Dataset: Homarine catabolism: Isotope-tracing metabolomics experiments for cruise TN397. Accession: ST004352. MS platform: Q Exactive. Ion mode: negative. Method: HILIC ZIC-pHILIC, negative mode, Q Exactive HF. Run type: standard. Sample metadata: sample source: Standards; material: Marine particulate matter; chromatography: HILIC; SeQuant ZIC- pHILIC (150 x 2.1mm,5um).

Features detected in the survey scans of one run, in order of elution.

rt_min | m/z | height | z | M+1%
17.73 | 132.039 | 5.3e4 | - | -
17.75 | 155.036 | 6.3e4 | - | -
17.75 | 203.057 | 6.1e4 | - | -
17.75 | 223.074 | 5.3e4 | - | -
17.75 | 157.011 | 4.5e4 | - | -
17.75 | 131.043 | 4.1e4 | - | -
17.76 | 105.045 | 5.3e5 | - | -
17.76 | 61.998 | 1.0e5 | - | -
17.76 | 61.027 | 8.4e4 | - | -
17.79 | 241.085 | 5.1e4 | - | -
17.81 | 139.062 | 5.4e4 | - | -
17.81 | 66.017 | 5.3e4 | - | -
17.81 | 112.003 | 4.6e4 | - | -
17.84 | 85.040 | 5.2e4 | - | -
17.85 | 132.983 | 5.5e5 | - | -
17.85 | 107.024 | 4.5e5 | 1 | 6
17.85 | 61.017 | 3.7e5 | - | -
17.85 | 84.044 | 6.0e4 | - | -
17.85 | 256.947 | 4.8e4 | - | -
17.85 | 170.047 | 4.6e4 | - | -
17.87 | 118.040 | 4.2e5 | - | -
17.87 | 201.078 | 1.1e5 | - | -
17.87 | 213.089 | 7.1e4 | - | -
17.87 | 61.004 | 7.0e4 | - | -
17.87 | 155.046 | 5.1e4 | - | -
17.87 | 68.024 | 5.1e4 | - | -
17.87 | 85.003 | 4.4e4 | - | -
17.87 | 114.055 | 4.4e4 | - | -
17.89 | 112.936 | 1.1e5 | - | -
17.90 | 107.037 | 9.0e4 | - | -
17.90 | 153.066 | 4.1e4 | - | -
17.92 | 96.019 | 4.7e4 | - | -
17.92 | 242.105 | 4.6e4 | - | -
17.92 | 185.046 | 4.5e4 | - | -
17.93 | 61.001 | 4.5e5 | - | -
17.93 | 157.011 | 5.5e4 | - | -
17.93 | 217.073 | 4.6e4 | - | -
17.95 | 86.024 | 5.7e5 | - | -
17.95 | 105.045 | 5.6e5 | - | -
17.95 | 132.983 | 5.4e5 | - | -
17.95 | 135.055 | 1.3e5 | - | -
17.95 | 61.004 | 6.5e4 | - | -
17.95 | 162.030 | 5.2e4 | - | -
17.95 | 218.105 | 4.7e4 | - | -
17.95 | 123.038 | 4.7e4 | - | -
17.95 | 227.068 | 4.6e4 | - | -
17.95 | 214.081 | 4.5e4 | - | -
17.95 | 168.041 | 4.3e4 | - | -
17.95 | 207.953 | 4.2e4 | - | -
17.95 | 172.070 | 4.1e4 | - | -
17.96 | 156.942 | 6.1e4 | - | -
17.96 | 158.055 | 5.3e4 | - | -
17.96 | 102.988 | 4.3e4 | - | -
17.98 | 149.962 | 5.8e4 | - | -
17.99 | 208.950 | 4.9e4 | - | -
18.02 | 93.020 | 6.0e4 | - | -
18.02 | 68.024 | 5.4e4 | - | -
18.07 | 135.038 | 4.3e4 | - | -
18.09 | 137.071 | 6.0e4 | - | -
18.09 | 123.030 | 5.8e4 | - | -
18.09 | 92.013 | 5.0e4 | - | -
18.09 | 112.051 | 4.7e4 | - | -
18.13 | 207.953 | 5.5e4 | - | -
18.16 | 243.100 | 4.8e4 | - | -
18.16 | 125.071 | 4.5e4 | - | -
18.20 | 130.040 | 6.0e5 | - | -
18.20 | 86.024 | 4.4e5 | - | -
18.20 | 143.035 | 7.3e4 | - | -
18.21 | 121.051 | 5.5e5 | 1 | 6
18.21 | 118.040 | 5.2e5 | - | -
18.21 | 133.051 | 4.9e5 | 1 | 6
18.21 | 98.024 | 3.2e5 | - | -
18.21 | 108.039 | 1.2e5 | - | -
18.21 | 149.035 | 6.4e4 | - | -
18.21 | 96.044 | 6.1e4 | - | -
18.21 | 132.039 | 5.7e4 | - | -
18.21 | 164.065 | 5.5e4 | - | -
18.21 | 210.059 | 5.1e4 | - | -
18.21 | 185.046 | 4.9e4 | - | -
18.21 | 207.088 | 4.9e4 | - | -
18.21 | 170.047 | 4.7e4 | - | -
18.21 | 219.089 | 4.7e4 | - | -
18.21 | 242.105 | 4.5e4 | - | -
18.21 | 78.918 | 4.4e4 | - | -
18.23 | 108.019 | 4.3e5 | - | -
18.23 | 76.990 | 3.9e5 | - | -
18.23 | 111.019 | 2.6e5 | - | -
18.23 | 89.013 | 2.2e5 | - | -
18.23 | 140.046 | 1.7e5 | - | -
18.23 | 94.029 | 1.6e5 | - | -
18.23 | 120.019 | 1.3e5 | - | -
18.23 | 119.060 | 9.8e4 | - | -
18.23 | 94.040 | 9.8e4 | - | -
18.23 | 117.045 | 8.3e4 | - | -
18.23 | 176.082 | 6.6e4 | - | -
18.23 | 164.057 | 5.5e4 | - | -
18.23 | 229.085 | 5.3e4 | - | -
18.23 | 199.074 | 5.1e4 | - | -
18.23 | 188.094 | 5.0e4 | - | -
18.24 | 161.083 | 1.2e5 | - | -
